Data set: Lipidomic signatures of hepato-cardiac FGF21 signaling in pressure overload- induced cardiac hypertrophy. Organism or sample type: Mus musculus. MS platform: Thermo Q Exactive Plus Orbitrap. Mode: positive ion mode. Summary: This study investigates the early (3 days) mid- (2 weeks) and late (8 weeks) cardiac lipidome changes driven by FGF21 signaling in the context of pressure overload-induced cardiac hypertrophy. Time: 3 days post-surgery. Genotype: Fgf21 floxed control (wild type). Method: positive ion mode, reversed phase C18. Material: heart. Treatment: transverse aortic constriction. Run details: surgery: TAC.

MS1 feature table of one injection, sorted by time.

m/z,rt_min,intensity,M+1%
665.4604,13.49,2.6e5,29
812.6148,13.49,2.5e5,-
601.5189,13.49,1.8e5,-
1206.7918,13.49,1.3e5,-
427.3775,13.49,8.6e4,-
236.1641,13.49,6.7e4,-
874.7001,13.52,1.3e6,39
839.6986,13.52,1.0e6,58
838.6288,13.52,4.5e5,60
808.6223,13.52,4.4e5,-
818.6054,13.52,2.8e5,-
1189.7647,13.52,8.4e4,-
848.6153,13.54,9.0e5,-
745.6228,13.54,2.4e5,-
892.6784,13.56,1.1e6,57
892.6553,13.56,1.6e5,-
866.6630,13.59,9.2e5,52
337.2729,13.59,3.8e5,-
603.5347,13.59,2.9e5,-
846.6210,13.59,2.3e5,56
722.6655,13.59,2.1e5,-
762.6373,13.59,1.9e5,44
512.5036,13.59,1.1e5,-
597.6126,13.59,1.0e5,-
758.6063,13.63,1.2e6,43
806.6071,13.63,5.2e5,-
918.6944,13.63,2.1e5,63
638.6084,13.63,2.1e5,-
868.6787,13.66,1.7e6,53
800.6170,13.66,1.0e6,-
746.6080,13.66,7.2e5,56
837.6771,13.66,4.5e5,-
737.5467,13.66,2.3e5,-
694.4961,13.66,2.1e5,-
744.5910,13.66,1.7e5,-
756.6356,13.66,1.6e5,-
872.6370,13.66,1.3e5,-
522.5971,13.66,1.1e5,-
824.6164,13.70,1.4e6,53
850.6311,13.70,6.6e5,57
